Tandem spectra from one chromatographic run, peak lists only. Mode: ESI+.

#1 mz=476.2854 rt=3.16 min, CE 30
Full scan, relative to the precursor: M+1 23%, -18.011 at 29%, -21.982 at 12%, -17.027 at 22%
59.0606: 577 / 88.0370: 600 / 88.1121: 1000 / 91.1197: 666 / 178.9538: 593 / 285.1901: 657 / 364.1758: 633

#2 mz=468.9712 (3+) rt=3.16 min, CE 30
166.1586: 106 / 171.1257: 184 / 184.1338: 173 / 202.1073: 542 / 216.1234: 583 / 283.1756: 208 / 284.1846: 166 / 284.6844: 371 / 285.1844: 203 / 312.7139: 607 / 313.2168: 328 / 341.2444: 177 / 391.7459: 240 / 392.2439: 137 / 397.5978: 453 / 397.9332: 409 / 468.9716: 1000 / 485.2859: 345 / 541.3477: 263 / 554.3605: 138 / 554.8553: 149 / 699.4047: 128

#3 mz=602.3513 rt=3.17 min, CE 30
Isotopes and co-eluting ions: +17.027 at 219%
85.8778: 195 / 99.0951: 215 / 119.0856: 1000 / 206.8022: 157

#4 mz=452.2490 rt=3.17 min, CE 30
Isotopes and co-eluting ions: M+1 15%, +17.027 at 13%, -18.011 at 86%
89.0598: 927 / 97.0646: 738 / 122.9397: 787 / 133.0864: 1000 / 144.1830: 822 / 239.1492: 950

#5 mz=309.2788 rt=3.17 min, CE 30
95.0857: 1000 / 97.1014: 714 / 123.0807: 842 / 123.1158: 759 / 126.0841: 641 / 309.2807: 632

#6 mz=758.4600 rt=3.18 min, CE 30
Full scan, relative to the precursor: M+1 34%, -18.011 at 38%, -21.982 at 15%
86.0964: 34 / 155.1928: 11 / 184.0427: 20 / 184.0731: 1000 / 185.0769: 19 / 758.4650: 45

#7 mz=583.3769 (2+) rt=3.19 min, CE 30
123.1166: 222 / 184.1693: 119 / 202.1073: 157 / 216.1228: 338 / 284.6832: 176 / 285.1829: 101 / 298.2011: 100 / 325.7224: 110 / 334.7278: 189 / 375.7667: 249 / 376.2679: 90 / 391.7433: 84 / 426.2729: 132 / 432.7831: 82 / 476.3171: 438 / 476.8188: 216 / 485.2854: 87 / 533.3327: 146 / 533.8351: 83 / 583.3774: 1000 / 585.3733: 87 / 868.5515: 133

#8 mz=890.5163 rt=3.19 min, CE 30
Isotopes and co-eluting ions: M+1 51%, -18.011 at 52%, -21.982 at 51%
104.1065: 12 / 124.9997: 23 / 184.0732: 1000 / 185.0763: 25 / 707.4492: 24 / 844.4824: 25 / 890.5212: 19

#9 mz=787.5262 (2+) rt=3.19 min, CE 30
166.1597: 138 / 184.0734: 644 / 184.1698: 247 / 202.1079: 132 / 284.1857: 57 / 285.1819: 76 / 341.2463: 173 / 367.2602: 60 / 423.3230: 79 / 476.3163: 120 / 517.3575: 153 / 617.9087: 98 / 618.4155: 69 / 636.9375: 99 / 737.4786: 77 / 737.9847: 71 / 750.5260: 118 / 751.5318: 496 / 787.5274: 1000 / 868.5504: 57 / 1151.7375: 95 / 1390.9028: 78

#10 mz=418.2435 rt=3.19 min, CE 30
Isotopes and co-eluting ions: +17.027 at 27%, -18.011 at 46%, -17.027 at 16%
88.1118: 1000 / 99.0439: 711 / 109.1439: 494 / 284.2673: 526

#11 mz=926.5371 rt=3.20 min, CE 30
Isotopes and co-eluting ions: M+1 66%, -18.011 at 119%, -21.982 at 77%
124.9996: 30 / 184.0732: 1000 / 185.0774: 57 / 280.1763: 18 / 527.5809: 19 / 643.3041: 17 / 743.4448: 19 / 867.4337: 23

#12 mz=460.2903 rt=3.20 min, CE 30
88.1118: 795 / 103.9418: 569 / 111.1166: 659 / 119.0858: 1000

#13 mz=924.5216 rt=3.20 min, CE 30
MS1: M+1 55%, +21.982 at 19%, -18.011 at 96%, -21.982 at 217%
124.9996: 30 / 184.0731: 1000 / 185.0771: 47 / 741.4542: 45 / 865.4315: 16

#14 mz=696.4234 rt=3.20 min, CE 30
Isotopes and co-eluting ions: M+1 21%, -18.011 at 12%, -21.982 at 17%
86.0962: 41 / 107.9775: 19 / 184.0732: 1000 / 262.9840: 18 / 285.8501: 17 / 696.4259: 22

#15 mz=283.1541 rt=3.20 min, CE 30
66.4366: 875 / 67.1221: 790 / 74.8203: 844 / 75.8161: 851 / 83.8370: 953 / 88.0652: 815 / 91.9829: 947 / 124.2731: 999 / 283.1556: 1000

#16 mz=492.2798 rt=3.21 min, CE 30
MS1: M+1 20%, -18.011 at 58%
59.0602: 613 / 146.9817: 1000 / 363.1704: 565 / 377.9373: 561

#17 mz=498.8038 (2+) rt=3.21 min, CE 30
115.0389: 34 / 123.1166: 291 / 159.0651: 86 / 176.0916: 31 / 184.1330: 29 / 202.1069: 161 / 216.1228: 1000 / 217.1266: 74 / 242.1380: 43 / 250.1538: 29 / 284.1853: 102 / 284.6832: 128 / 285.1854: 57 / 291.1935: 93 / 298.2010: 55 / 391.7437: 361 / 392.2445: 141 / 416.2264: 29 / 485.2867: 96 / 498.8034: 331 / 699.4059: 318 / 700.4116: 96

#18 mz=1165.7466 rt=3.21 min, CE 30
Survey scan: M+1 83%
123.1169: 122 / 166.1594: 152 / 184.0726: 58 / 184.1693: 235 / 202.1083: 64 / 216.1238: 138 / 285.1815: 158 / 298.2018: 277 / 302.1963: 67 / 324.2166: 42 / 367.2550: 52 / 385.2713: 90 / 410.7542: 55 / 467.3473: 120 / 499.3000: 118 / 581.3837: 96 / 668.4465: 111 / 782.4808: 128 / 783.8686: 52 / 951.6223: 64 / 1165.7483: 1000

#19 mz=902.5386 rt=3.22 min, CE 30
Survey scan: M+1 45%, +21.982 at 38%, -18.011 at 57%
104.1075: 12 / 125.0001: 13 / 184.0732: 1000 / 185.0771: 29

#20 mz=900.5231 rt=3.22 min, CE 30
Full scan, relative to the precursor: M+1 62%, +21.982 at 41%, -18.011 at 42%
104.1069: 16 / 125.0001: 21 / 184.0428: 16 / 184.0731: 1000 / 185.0769: 15 / 241.1474: 11 / 269.8537: 11 / 717.4449: 12 / 900.5161: 33

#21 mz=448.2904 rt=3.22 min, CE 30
71.0957: 466 / 88.1120: 1000 / 115.0752: 501 / 123.0805: 552 / 283.7047: 425 / 306.7762: 467

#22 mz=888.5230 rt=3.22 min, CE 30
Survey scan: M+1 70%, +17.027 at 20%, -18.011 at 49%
104.1066: 13 / 125.0008: 16 / 167.1484: 11 / 171.8891: 12 / 184.0732: 1000 / 185.0768: 42 / 299.0664: 11 / 338.8569: 11 / 705.4382: 40 / 746.2213: 12 / 842.4812: 11 / 888.5326: 21

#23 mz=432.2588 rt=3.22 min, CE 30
88.1122: 1000 / 90.9212: 464 / 97.0652: 547 / 119.0854: 793 / 161.0977: 457

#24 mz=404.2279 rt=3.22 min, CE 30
52.7641: 711 / 58.1887: 701 / 66.7349: 595 / 69.0697: 670 / 88.1120: 1000 / 97.0647: 866 / 125.3178: 583

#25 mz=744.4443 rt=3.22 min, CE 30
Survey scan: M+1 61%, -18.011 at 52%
86.0964: 32 / 178.8851: 21 / 184.0731: 1000 / 430.1114: 20 / 561.3591: 31 / 744.4413: 24

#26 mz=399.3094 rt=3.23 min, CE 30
59.0602: 133 / 65.0767: 107 / 72.0803: 98 / 83.9899: 110 / 88.1122: 128 / 123.0806: 133 / 184.0735: 240 / 399.3096: 1000

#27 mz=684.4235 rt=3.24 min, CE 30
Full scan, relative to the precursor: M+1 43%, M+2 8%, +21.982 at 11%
86.0965: 32 / 104.1067: 19 / 124.9996: 18 / 184.0732: 1000 / 684.4222: 61

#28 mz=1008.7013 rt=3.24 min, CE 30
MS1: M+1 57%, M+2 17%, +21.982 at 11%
184.0529: 73 / 184.0731: 911 / 487.1000: 46 / 511.3888: 193 / 529.3997: 1000 / 530.4086: 68

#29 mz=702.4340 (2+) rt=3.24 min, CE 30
184.0525: 50 / 184.0732: 1000 / 185.0769: 42 / 216.1245: 23 / 298.2008: 32 / 312.7162: 45 / 495.3476: 30 / 574.3766: 24 / 595.8928: 23 / 702.4355: 83 / 824.5386: 30

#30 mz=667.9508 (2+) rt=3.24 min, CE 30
153.2959: 120 / 184.0733: 590 / 184.1698: 255 / 193.7044: 99 / 476.3157: 181 / 517.3525: 238 / 517.8575: 211 / 609.3192: 138 / 667.9504: 1000 / 1196.1322: 124

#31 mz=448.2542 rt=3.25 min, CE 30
75.9012: 327 / 87.3015: 399 / 88.1120: 1000 / 174.3494: 392

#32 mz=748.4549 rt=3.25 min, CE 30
84.0810: 20 / 86.0964: 33 / 102.0909: 41 / 104.1067: 23 / 123.1167: 14 / 124.9998: 20 / 184.0732: 1000 / 185.0768: 17 / 216.1221: 19 / 748.4598: 36

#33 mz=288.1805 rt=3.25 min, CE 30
83.0851: 202 / 88.0755: 521 / 99.0434: 242 / 106.0862: 1000

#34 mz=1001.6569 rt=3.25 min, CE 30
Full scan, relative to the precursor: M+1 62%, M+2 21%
110.9465: 89 / 184.0733: 935 / 504.3474: 164 / 522.3563: 1000 / 864.8773: 107

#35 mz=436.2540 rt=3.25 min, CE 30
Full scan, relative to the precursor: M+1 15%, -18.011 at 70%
87.8934: 770 / 136.9102: 735 / 159.8108: 1000 / 337.7525: 782

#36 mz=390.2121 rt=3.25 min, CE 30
64.9523: 900 / 88.1120: 1000 / 99.0442: 964 / 173.1835: 875 / 238.9948: 791 / 276.9507: 772 / 277.3318: 826

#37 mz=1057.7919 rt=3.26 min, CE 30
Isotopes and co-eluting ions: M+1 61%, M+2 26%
124.9998: 13 / 184.0731: 938 / 258.1107: 17 / 346.3370: 20 / 511.3880: 156 / 512.3949: 17 / 528.3903: 17 / 529.3987: 1000 / 530.4014: 78 / 543.4196: 15

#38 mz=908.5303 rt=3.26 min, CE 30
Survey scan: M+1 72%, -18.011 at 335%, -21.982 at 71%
104.1071: 21 / 104.8641: 12 / 124.9997: 19 / 184.0731: 1000 / 185.0772: 35 / 201.0087: 15 / 205.7656: 15 / 725.4582: 52 / 849.4493: 33 / 908.5350: 20

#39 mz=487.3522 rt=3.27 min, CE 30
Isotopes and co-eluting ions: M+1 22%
59.0603: 76 / 138.8554: 56 / 346.3338: 1000 / 347.3375: 82 / 487.3592: 502

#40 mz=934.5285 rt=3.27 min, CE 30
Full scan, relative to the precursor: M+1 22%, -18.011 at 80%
104.1070: 25 / 125.0002: 19 / 165.9177: 18 / 184.0731: 1000 / 187.1230: 16 / 214.2262: 21 / 319.1476: 17 / 339.2912: 37 / 496.1427: 18 / 861.5006: 18

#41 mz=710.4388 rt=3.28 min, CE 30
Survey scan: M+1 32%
86.0963: 21 / 184.0732: 1000 / 185.0771: 43 / 186.0789: 18 / 319.7283: 16 / 592.0406: 18

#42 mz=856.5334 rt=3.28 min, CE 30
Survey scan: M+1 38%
104.1071: 25 / 184.0731: 1000 / 185.0768: 32 / 328.7041: 17 / 424.1748: 16 / 676.7989: 16 / 838.5344: 17 / 856.5287: 41

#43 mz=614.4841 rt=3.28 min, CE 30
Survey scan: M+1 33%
89.0595: 715 / 133.0861: 1000 / 137.8173: 259 / 184.0735: 629

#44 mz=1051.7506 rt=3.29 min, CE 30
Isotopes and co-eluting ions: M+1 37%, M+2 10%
124.9998: 20 / 184.0730: 1000 / 185.0767: 114 / 198.0906: 15 / 258.1100: 25 / 504.3450: 71 / 505.3495: 44 / 511.3923: 61 / 512.3947: 59 / 522.3550: 286 / 523.3572: 279 / 529.4003: 335 / 530.4017: 281 / 721.6014: 14 / 1051.7570: 18

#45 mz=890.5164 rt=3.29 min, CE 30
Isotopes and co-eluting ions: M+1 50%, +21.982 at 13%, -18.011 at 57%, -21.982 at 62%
104.1068: 17 / 124.9999: 19 / 184.0732: 1000 / 185.0769: 33 / 707.4483: 32 / 844.4698: 12 / 890.5251: 16

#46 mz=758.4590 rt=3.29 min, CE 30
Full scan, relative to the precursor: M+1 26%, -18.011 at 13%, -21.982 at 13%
86.0964: 20 / 104.1066: 13 / 184.0732: 1000 / 758.4518: 54

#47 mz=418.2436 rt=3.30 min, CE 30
59.0605: 511 / 88.1119: 1000 / 215.8936: 563 / 314.9046: 413

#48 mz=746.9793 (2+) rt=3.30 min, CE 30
184.0731: 1000 / 185.0764: 47 / 202.1072: 43 / 216.1229: 174 / 224.3528: 36 / 260.1513: 42 / 298.1993: 52 / 498.3349: 51 / 498.8299: 66 / 539.3712: 43 / 563.3704: 43 / 573.1883: 41 / 604.2899: 44 / 639.9197: 95 / 746.9821: 396 / 1195.7722: 37 / 1309.7830: 65

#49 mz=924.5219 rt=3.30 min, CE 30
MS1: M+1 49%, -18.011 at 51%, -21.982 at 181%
104.1071: 28 / 124.9995: 22 / 184.0732: 1000 / 185.0765: 38 / 614.1830: 16 / 741.4525: 36 / 760.4723: 16 / 764.4432: 19 / 826.8759: 17 / 865.4356: 34

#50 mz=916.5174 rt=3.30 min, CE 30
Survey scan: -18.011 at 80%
104.1067: 35 / 184.0731: 1000 / 542.0042: 29 / 733.4543: 118

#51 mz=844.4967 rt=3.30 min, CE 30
104.1068: 21 / 118.1179: 17 / 125.0009: 16 / 184.0732: 1000 / 185.0777: 33 / 382.9160: 16 / 401.8394: 17 / 570.9329: 18 / 759.8660: 17 / 811.4012: 17

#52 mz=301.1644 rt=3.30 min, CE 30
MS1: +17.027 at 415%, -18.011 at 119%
78.0145: 973 / 144.5316: 1000 / 198.4109: 962

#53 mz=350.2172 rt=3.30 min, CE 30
57.0699: 552 / 71.0855: 603 / 85.1011: 413 / 89.0596: 830 / 97.0648: 375 / 151.0965: 1000 / 152.9774: 359 / 184.0728: 729

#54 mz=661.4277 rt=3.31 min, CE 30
86.0966: 29 / 184.0732: 1000 / 185.0770: 109 / 455.3739: 28 / 557.0608: 25 / 578.6561: 25 / 612.5470: 25 / 661.4365: 41

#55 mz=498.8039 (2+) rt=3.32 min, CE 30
115.0397: 69 / 123.1164: 391 / 184.1343: 186 / 202.1071: 299 / 216.1229: 669 / 245.1512: 52 / 284.1860: 119 / 284.6829: 704 / 285.1840: 320 / 291.1944: 152 / 298.2000: 95 / 367.2586: 73 / 391.7433: 1000 / 392.2468: 343 / 485.2904: 203 / 498.8030: 334 / 528.3283: 91 / 699.4058: 148 / 742.4553: 83 / 743.4377: 75 / 789.6871: 56 / 965.4059: 58

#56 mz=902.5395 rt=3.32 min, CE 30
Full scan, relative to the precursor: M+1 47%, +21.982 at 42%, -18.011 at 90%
104.1069: 27 / 124.9992: 13 / 184.0732: 1000 / 185.0760: 32 / 770.4544: 10 / 884.5226: 16

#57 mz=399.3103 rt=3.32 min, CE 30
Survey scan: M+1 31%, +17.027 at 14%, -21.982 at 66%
81.0698: 89 / 83.0859: 162 / 95.0857: 138 / 97.1014: 131 / 109.1007: 191 / 117.0545: 199 / 121.1007: 145 / 164.1096: 106 / 184.0726: 119 / 247.2400: 133 / 265.2527: 288 / 339.2888: 473 / 399.3073: 1000

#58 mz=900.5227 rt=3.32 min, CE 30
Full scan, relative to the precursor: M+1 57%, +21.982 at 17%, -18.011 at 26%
104.1066: 27 / 124.9996: 13 / 184.0732: 1000 / 185.0767: 15 / 281.1911: 11 / 378.1451: 10 / 583.2960: 10 / 717.4697: 16 / 900.5165: 23

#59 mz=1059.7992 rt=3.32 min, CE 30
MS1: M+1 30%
184.0734: 1000 / 185.0772: 150 / 210.1039: 62 / 511.3872: 85 / 512.3925: 90 / 529.4016: 321 / 530.4033: 521 / 531.4035: 304

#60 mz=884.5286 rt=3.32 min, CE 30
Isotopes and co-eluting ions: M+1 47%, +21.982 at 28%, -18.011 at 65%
104.1072: 21 / 124.9997: 12 / 184.0732: 1000 / 185.0771: 19 / 501.4394: 11 / 884.5273: 40

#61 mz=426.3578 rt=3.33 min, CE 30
64.8851: 467 / 85.0283: 1000 / 88.1122: 700 / 426.3614: 679

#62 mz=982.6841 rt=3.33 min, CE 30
104.1071: 438 / 184.0728: 1000 / 209.0710: 174 / 352.9235: 180

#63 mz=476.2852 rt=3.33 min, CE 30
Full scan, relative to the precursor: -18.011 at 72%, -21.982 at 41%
59.0601: 692 / 96.8732: 586 / 97.0649: 996 / 99.0444: 684 / 113.0592: 651 / 361.3229: 562 / 433.2337: 1000

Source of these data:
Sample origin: Caenorhabditis elegans
Mass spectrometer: Thermo Orbitrap ID-X Tribrid
Study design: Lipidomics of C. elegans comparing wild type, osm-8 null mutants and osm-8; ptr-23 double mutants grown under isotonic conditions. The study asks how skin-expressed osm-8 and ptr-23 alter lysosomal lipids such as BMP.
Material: whole worms (day 1 adults)
Medium: NGM plates with OP50, 51 mM NaCl
Method: positive mode lipidomics, C18
Time: day 1 adult
Genotype: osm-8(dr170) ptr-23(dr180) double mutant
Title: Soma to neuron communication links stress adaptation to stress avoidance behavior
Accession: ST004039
